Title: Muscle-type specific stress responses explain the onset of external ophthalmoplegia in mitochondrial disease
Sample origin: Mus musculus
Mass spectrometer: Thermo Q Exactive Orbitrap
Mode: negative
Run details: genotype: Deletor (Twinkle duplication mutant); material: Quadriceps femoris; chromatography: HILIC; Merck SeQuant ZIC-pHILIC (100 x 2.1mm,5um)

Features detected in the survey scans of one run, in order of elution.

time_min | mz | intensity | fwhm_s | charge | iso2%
2.57 | 90.028 | 1.0e6 | 85 | - | -
2.57 | 356.904 | 7.8e5 | 48 | - | -
2.57 | 85.030 | 6.3e5 | 12 | - | -
2.57 | 146.025 | 5.1e5 | 8 | - | -
2.57 | 215.129 | 3.1e5 | 8 | - | -
2.59 | 184.968 | 4.8e6 | 79 | - | -
2.59 | 294.904 | 4.2e6 | 54 | - | -
2.59 | 400.868 | 2.5e6 | 48 | - | -
2.59 | 166.054 | 1.0e6 | 21 | - | -
2.59 | 138.020 | 8.9e5 | 11 | - | -
2.59 | 367.882 | 6.9e5 | 12 | - | -
2.59 | 440.861 | 6.3e5 | 41 | - | -
2.65 | 188.944 | 3.6e5 | 17 | - | -
2.67 | 59.014 | 2.8e6 | 16 | - | -
2.67 | 484.850 | 4.5e5 | 83 | - | -
2.69 | 312.914 | 1.4e6 | 39 | - | -
2.69 | 60.010 | 4.9e5 | 13 | - | -
2.69 | 172.991 | 4.8e5 | 12 | - | -
2.69 | 57.034 | 2.8e5 | 12 | - | -
2.71 | 166.958 | 7.6e6 | 49 | - | -
2.71 | 122.968 | 7.5e6 | 9 | - | -
2.71 | 103.077 | 4.1e6 | 26 | - | -
2.71 | 206.950 | 3.7e6 | 43 | - | -
2.71 | 149.001 | 3.2e6 | 18 | - | -
2.71 | 91.022 | 1.3e6 | 22 | - | -
2.71 | 179.012 | 7.2e5 | 14 | - | -
2.73 | 145.984 | 1.5e6 | 108 | - | -
2.73 | 140.978 | 1.4e6 | 53 | - | -
2.73 | 440.887 | 4.8e5 | 54 | - | -
2.73 | 189.943 | 4.4e5 | 34 | - | -
2.73 | 268.924 | 3.6e5 | 22 | - | -
2.75 | 56.996 | 6.4e6 | 11 | - | -
2.77 | 167.961 | 3.0e5 | 15 | - | -
2.77 | 284.268 | 2.8e5 | 8 | - | -
2.79 | 122.968 | 7.0e6 | 19 | - | -
2.79 | 272.922 | 2.3e6 | 56 | - | -
2.79 | 218.104 | 1.1e6 | 12 | - | -
2.79 | 84.009 | 1.0e6 | 76 | - | -
2.79 | 100.002 | 5.0e5 | 29 | - | -
2.79 | 250.940 | 4.0e5 | 40 | - | -
